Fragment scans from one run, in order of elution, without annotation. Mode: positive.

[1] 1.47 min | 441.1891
119.084 33
133.090 23
177.112 50
315.191 40
340.207 67
348.723 131
381.286 22
424.345 23
432.817 44
441.190 999

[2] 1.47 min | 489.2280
59.064 77
105.069 255
249.119 97
369.160 179
383.150 50
392.363 81
409.358 78
416.209 99
416.233 47
489.227 999

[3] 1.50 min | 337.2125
59.062 999
254.167 30
279.093 58
319.257 37
337.212 651

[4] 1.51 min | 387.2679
173.127 61
226.251 62
238.250 42
267.163 577
284.250 247
327.190 177
327.229 42
370.126 79
370.309 63
387.268 999

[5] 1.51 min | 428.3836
59.063 38
88.113 33
267.163 999
308.181 78
327.184 264
327.220 63
345.196 33
368.212 108
411.216 32

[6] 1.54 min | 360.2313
105.035 113
119.086 376
163.074 999
207.118 170
214.953 100
240.276 105
301.139 437
325.312 190
343.154 238
360.233 809

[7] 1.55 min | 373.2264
59.062 999
133.062 157
134.070 158
159.116 414
160.120 579
206.128 155
310.190 160
356.105 118
356.204 179
373.223 762

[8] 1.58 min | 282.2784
149.022 60
150.025 62
151.025 123
152.029 120
180.977 128
207.093 41
208.090 53
252.264 72
264.265 84
282.278 999

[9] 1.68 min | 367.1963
88.112 486
89.115 141
149.020 25
219.130 18
237.146 48
255.160 29
297.113 44
301.141 21
308.148 17
367.192 999

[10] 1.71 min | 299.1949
130.937 108
156.101 18
179.083 17
186.999 129
243.061 67
264.265 22
281.192 24
281.251 18
282.246 33
299.197 999

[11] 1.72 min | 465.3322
59.063 373
235.148 83
301.156 39
315.168 38
367.194 29
395.328 21
405.152 21
405.172 21
448.302 45
465.333 999

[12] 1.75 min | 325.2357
84.080 190
88.114 551
149.022 491
150.025 999
206.084 408
223.111 411
223.124 270
280.156 843
280.168 259
284.170 174

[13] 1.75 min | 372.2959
133.064 103
159.117 76
205.123 103
283.262 999
323.259 58
337.305 76
355.099 110
355.119 50
355.236 42
372.295 612

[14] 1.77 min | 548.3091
119.085 24
162.952 23
184.072 305
414.199 48
487.208 29
489.231 132
489.263 18
503.237 17
531.275 33
548.308 999

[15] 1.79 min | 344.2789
98.985 66
215.021 65
217.195 158
235.203 151
250.998 89
309.247 76
327.009 174
327.077 999
327.192 119
327.251 152

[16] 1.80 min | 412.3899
59.063 883
88.114 149
242.203 198
293.185 999
294.171 163
352.207 119
352.220 179
371.156 184
395.111 189
395.390 126

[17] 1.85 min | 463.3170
59.065 999
291.158 202
301.138 206
341.011 328
342.008 219
343.179 372
343.193 724
344.184 220
402.217 237
430.094 399

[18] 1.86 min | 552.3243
59.064 26
88.112 239
163.144 16
237.159 22
472.377 57
492.214 21
494.232 69
510.370 14
535.344 29
552.328 999

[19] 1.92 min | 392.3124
149.022 999
150.025 600
205.086 206
262.169 138
262.179 281
276.198 243
279.159 245
280.164 158
332.166 105
374.299 125

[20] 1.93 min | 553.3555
81.046 9
88.115 37
89.116 20
122.070 200
126.037 19
414.233 14
432.295 173
494.216 8
536.275 16
553.351 999

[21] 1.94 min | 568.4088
184.072 112
492.343 58
510.355 999
568.405 165

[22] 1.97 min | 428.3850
59.062 214
88.111 64
146.024 79
271.156 81
293.175 86
294.179 135
294.197 86
309.281 84
368.211 96
428.380 999

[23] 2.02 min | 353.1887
74.098 20
83.051 81
95.087 24
147.117 61
159.023 42
301.289 25
301.303 32
319.303 92
336.322 379
353.187 999

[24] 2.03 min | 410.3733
59.063 267
88.116 9
132.137 39
149.020 22
351.253 13
352.309 12
369.219 15
410.373 999

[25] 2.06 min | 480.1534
207.031 388
223.062 827
281.052 999
297.081 610
339.291 281
355.067 311
371.101 480
445.120 181
463.135 584
480.159 239

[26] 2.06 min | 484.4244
89.060 190
133.085 247
134.088 143
135.089 86
177.113 126
178.113 89
283.176 481
284.177 911
285.181 999
467.385 835

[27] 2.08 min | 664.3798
132.136 120
184.072 684
295.120 101
386.300 95
517.226 142
527.313 172
535.227 186
573.281 105
647.356 999
662.311 78

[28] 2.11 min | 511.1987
104.107 77
124.999 28
184.072 363
185.075 109
258.111 23
283.170 21
455.139 365
492.350 26
493.348 249
511.198 999

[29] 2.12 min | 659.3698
87.055 145
128.120 47
129.101 614
459.274 27
597.220 23
599.430 23
659.373 999

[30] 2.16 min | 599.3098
69.045 63
111.089 26
119.085 74
263.125 52
307.123 25
397.201 71
531.273 605
539.138 29
582.251 48
599.310 999

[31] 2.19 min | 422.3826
88.116 26
127.110 45
149.024 180
195.121 108
232.012 23
362.208 48
377.318 30
377.334 71
405.264 121
422.385 999

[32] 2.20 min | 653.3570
123.091 999
184.072 53
295.197 152
552.446 127
571.223 63
573.425 110
597.233 135
609.211 71
618.366 72
636.357 76

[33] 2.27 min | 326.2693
88.113 76
155.035 141
229.105 124
264.264 145
266.152 78
285.166 975
285.240 849
308.255 842
309.232 466
326.267 999

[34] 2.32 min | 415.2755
119.084 109
295.194 999
296.196 37
312.277 58
355.216 278

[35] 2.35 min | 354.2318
103.076 106
175.131 138
183.107 122
252.183 110
253.111 88
263.246 158
295.197 999
319.298 199
336.269 153
337.295 153

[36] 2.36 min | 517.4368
59.063 147
239.132 113
397.227 218
435.278 152
457.185 156
457.213 117
457.248 293
459.184 156
461.195 157
517.438 999

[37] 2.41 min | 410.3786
59.064 348
132.135 301
149.024 110
237.156 93
328.229 82
351.218 141
375.321 263
393.326 179
393.380 523
410.376 999

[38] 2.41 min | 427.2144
105.028 33
149.017 26
301.138 44
324.324 43
327.106 38
345.209 94
367.200 85
383.186 22
410.301 23
427.214 999

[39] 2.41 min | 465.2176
59.061 72
220.124 133
223.146 71
235.146 504
237.163 127
331.145 431
345.208 999
363.180 60
405.216 74
405.240 225

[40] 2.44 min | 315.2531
59.062 438
121.100 256
139.111 577
151.028 228
185.116 752
241.176 999
256.261 454
298.143 253
298.162 279
298.243 528

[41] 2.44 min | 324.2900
139.014 60
149.022 987
205.082 425
223.108 161
279.158 908
289.156 58
289.174 61
289.248 59
307.268 113
324.288 999

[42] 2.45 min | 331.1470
91.053 156
98.986 130
149.022 244
150.026 169
205.099 152
206.089 132
220.125 950
235.147 885
314.146 392
331.144 999

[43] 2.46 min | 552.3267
88.114 475
184.073 412
428.979 399
455.137 216
459.018 310
476.224 999
492.202 417
494.242 557
511.207 327
534.398 167

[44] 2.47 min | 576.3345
119.084 80
149.024 189
150.026 103
205.088 92
280.162 148
281.164 86
321.205 151
516.201 139
531.269 443
576.337 999

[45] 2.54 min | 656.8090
525.183 72
527.185 87
581.242 295
582.248 102
583.251 395
637.306 808
639.313 999
640.317 122
654.333 127
656.809 261

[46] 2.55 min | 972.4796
525.179 37
581.242 194
637.305 999
638.313 150
654.332 413
655.337 49
972.482 265

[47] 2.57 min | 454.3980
89.060 88
91.069 43
133.089 120
178.123 44
239.147 192
240.152 345
241.153 505
413.260 98
437.375 582
454.398 999

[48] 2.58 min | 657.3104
527.185 33
528.186 48
581.239 72
582.244 55
583.248 102
584.251 272
637.303 185
638.308 153
639.312 79
640.314 999

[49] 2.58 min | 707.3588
71.062 199
184.070 52
327.235 33
637.307 62
645.352 17
654.315 23
656.824 18
659.258 26
659.293 158
707.356 999

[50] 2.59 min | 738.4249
101.107 11
102.091 39
102.128 190
525.186 24
581.237 85
637.303 296
659.278 10
738.419 999

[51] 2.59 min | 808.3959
170.125 27
172.105 66
184.074 50
637.276 70
637.304 165
639.319 46
659.237 35
659.284 425
791.410 26
808.393 999

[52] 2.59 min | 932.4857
581.237 113
637.304 999
654.329 431
932.485 67

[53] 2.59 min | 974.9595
581.240 150
637.304 999
638.309 156
639.307 68
640.310 31
654.331 224
659.286 724
660.287 78
966.444 45
974.957 629

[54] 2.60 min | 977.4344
659.287 999
660.286 74
977.436 870

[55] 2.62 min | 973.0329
525.180 35
581.243 198
582.247 97
637.305 999
638.310 652
639.314 48
654.332 377
655.337 220

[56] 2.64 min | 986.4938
581.242 139
637.302 999
638.308 125
654.331 215
659.285 212
660.290 133
675.260 167
676.264 163
677.263 100
682.362 948

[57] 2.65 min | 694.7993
59.063 451
525.181 80
579.533 410
581.241 379
637.304 999
656.279 363
686.284 468
694.801 950

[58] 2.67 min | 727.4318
88.113 341
89.116 133
637.305 97
638.309 287
656.275 523
659.284 999
660.282 103
683.305 157
697.282 659
697.780 176

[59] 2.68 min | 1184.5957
397.201 50
531.273 999
548.299 91
637.301 135
654.331 49
1184.602 536

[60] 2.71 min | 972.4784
581.244 149
637.305 999
638.310 93
654.333 309
972.485 235

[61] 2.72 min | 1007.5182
369.299 787
370.300 712
371.306 306
637.306 999
654.328 297
659.284 166
724.409 912
946.514 116
947.522 447
1007.514 488

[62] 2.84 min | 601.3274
71.063 235
415.245 78
415.274 49
416.257 133
467.195 31
472.238 52
541.267 33
565.281 57
583.218 81
601.323 999

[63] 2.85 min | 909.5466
553.257 999
909.551 233

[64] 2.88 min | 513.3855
133.084 90
177.111 46
321.213 56
379.176 60
453.192 98
453.209 138
477.252 79
496.366 43
504.872 338
513.388 999

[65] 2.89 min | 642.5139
133.087 27
177.110 33
285.174 29
286.174 16
415.255 14
522.386 17
625.405 17
625.462 19
625.486 128
642.515 999

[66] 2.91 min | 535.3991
80.946 24
89.057 113
133.086 123
361.205 101
398.045 27
475.198 29
518.247 152
518.348 91
526.897 214
535.405 999

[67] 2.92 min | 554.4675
207.032 97
223.063 251
266.999 183
281.051 222
297.083 48
355.069 736
371.101 999
519.134 63
537.152 92
537.437 57

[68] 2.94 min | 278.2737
98.973 84
121.027 43
149.023 999
158.011 200
205.088 226
218.039 85
243.129 66
261.234 33

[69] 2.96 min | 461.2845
59.060 47
104.992 61
119.084 37
327.209 35
379.282 999
387.246 38
388.260 75
401.254 167
401.271 82
461.286 636

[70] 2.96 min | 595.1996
59.061 204
317.113 478
317.142 40
461.193 49
461.235 49
477.249 16
535.196 192
535.216 131
554.259 142
595.199 999

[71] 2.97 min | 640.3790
102.128 146
250.184 15
461.286 20
539.289 22
548.206 51
580.188 45
582.425 22
584.246 37
623.324 23
640.378 999

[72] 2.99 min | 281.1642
121.025 41
122.031 40
123.038 36
149.023 589
150.025 878
151.028 999
206.090 49
207.090 172
281.162 279

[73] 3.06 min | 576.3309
119.084 268
133.061 61
243.103 41
263.128 81
281.166 38
307.116 39
397.195 116
411.178 105
531.274 999
576.332 576

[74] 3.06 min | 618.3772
88.113 327
455.339 25
531.251 13
531.281 127
573.302 14
618.376 999

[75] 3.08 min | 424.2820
133.096 35
237.147 283
239.145 105
266.152 60
323.222 161
389.283 30
407.328 110
422.258 48
422.275 40
424.281 999

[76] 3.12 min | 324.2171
149.022 630
181.068 19
205.083 245
223.101 51
223.117 32
263.992 23
279.095 50
279.158 631
289.165 30
324.219 999

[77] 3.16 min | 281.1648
121.029 61
122.030 33
123.036 42
149.023 646
150.025 984
151.027 999
205.085 51
206.088 101
207.090 181
281.165 292

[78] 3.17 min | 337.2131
59.062 999
201.043 37
279.088 35
337.212 741

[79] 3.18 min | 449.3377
59.062 354
104.992 69
243.017 45
315.225 62
367.281 988
372.093 58
389.260 362
405.277 57
414.345 41
449.341 999

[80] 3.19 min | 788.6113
309.209 83
383.246 50
443.275 215
444.272 230
611.468 95
629.460 92
728.551 261
770.505 195
771.591 53
788.602 999

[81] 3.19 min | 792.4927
59.064 25
184.072 43
607.562 35
651.510 41
651.542 73
732.471 87
774.526 40
774.569 49
775.507 30
792.489 999

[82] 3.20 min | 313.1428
91.054 755
149.022 999
205.086 296
222.122 30
271.263 36
296.195 73

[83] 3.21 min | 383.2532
291.267 45
301.138 65
323.225 999
383.251 946

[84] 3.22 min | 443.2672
309.210 626
323.225 999
324.230 47
383.248 293
443.266 885

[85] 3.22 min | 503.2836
309.209 468
323.225 877
383.249 393
443.268 999
486.359 47
503.291 102

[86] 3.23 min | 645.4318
177.093 40
301.080 55
301.140 999
367.283 151
585.413 46

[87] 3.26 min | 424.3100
237.148 63
323.225 999
364.247 44
383.246 145

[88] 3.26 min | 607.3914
301.140 999
323.224 869
329.156 44
329.241 563
547.223 32
607.396 988

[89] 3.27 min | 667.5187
301.132 10
309.208 168
323.226 231
383.240 20
383.256 27
607.392 22
607.497 289
667.518 999

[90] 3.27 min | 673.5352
329.240 999
367.280 177
389.258 62
613.507 205
631.521 48
673.534 765

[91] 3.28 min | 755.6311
219.174 138
411.246 372
636.296 236
655.318 179
692.428 277
695.510 999
738.384 238
738.412 247
738.432 238
755.623 289

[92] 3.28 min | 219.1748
98.976 655
119.084 33
131.084 35
133.101 46
158.999 131
159.034 193
161.096 39
161.128 46
203.142 248
219.175 999

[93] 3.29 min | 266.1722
123.052 28
149.022 115
149.037 23
150.028 151
224.093 57
224.136 47
224.169 47
231.120 103
231.167 19
266.175 999

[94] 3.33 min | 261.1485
98.975 999
99.979 332
140.000 417
158.996 504
160.035 210
174.109 219
201.029 353
201.062 235
226.159 187
226.173 468

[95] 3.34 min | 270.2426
81.070 505
95.085 313
175.148 288
193.159 760
198.157 226
228.135 242
228.153 424
228.194 999
252.198 318
253.151 319

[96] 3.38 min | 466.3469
59.063 468
136.043 34
324.235 35
349.243 55
406.232 66
408.293 434
425.324 39
431.085 39
449.378 98
466.344 999

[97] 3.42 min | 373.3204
59.066 113
98.975 73
101.063 83
102.062 84
130.061 233
131.063 116
149.070 90
271.935 182
356.127 139
373.321 999

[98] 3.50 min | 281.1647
121.029 38
122.031 33
123.033 62
149.022 578
150.026 844
151.027 999
205.086 66
206.089 57
207.093 219
281.164 297

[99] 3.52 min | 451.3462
59.062 281
60.068 58
60.085 23
88.114 22
173.075 20
349.247 24
350.239 65
350.256 20
392.275 19
451.348 999

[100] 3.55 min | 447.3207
59.062 999
301.147 148
309.002 75
341.023 324
387.021 84
387.252 272
387.273 195
406.318 179
429.092 492
429.327 176

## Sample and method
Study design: Huh-7 (HuH-7 Lok) hepatoma cells with stable overexpression or shRNA knockdown of NAFLD-associated genes (GCKR, PPP1R3B, TM6SF2) were lipid-starved and loaded with oleic acid. Untargeted lipidomics compares each modified line with its vector or non-targeting control.
Method: positive mode QTOF lipidomics
Run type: pooled QC
Data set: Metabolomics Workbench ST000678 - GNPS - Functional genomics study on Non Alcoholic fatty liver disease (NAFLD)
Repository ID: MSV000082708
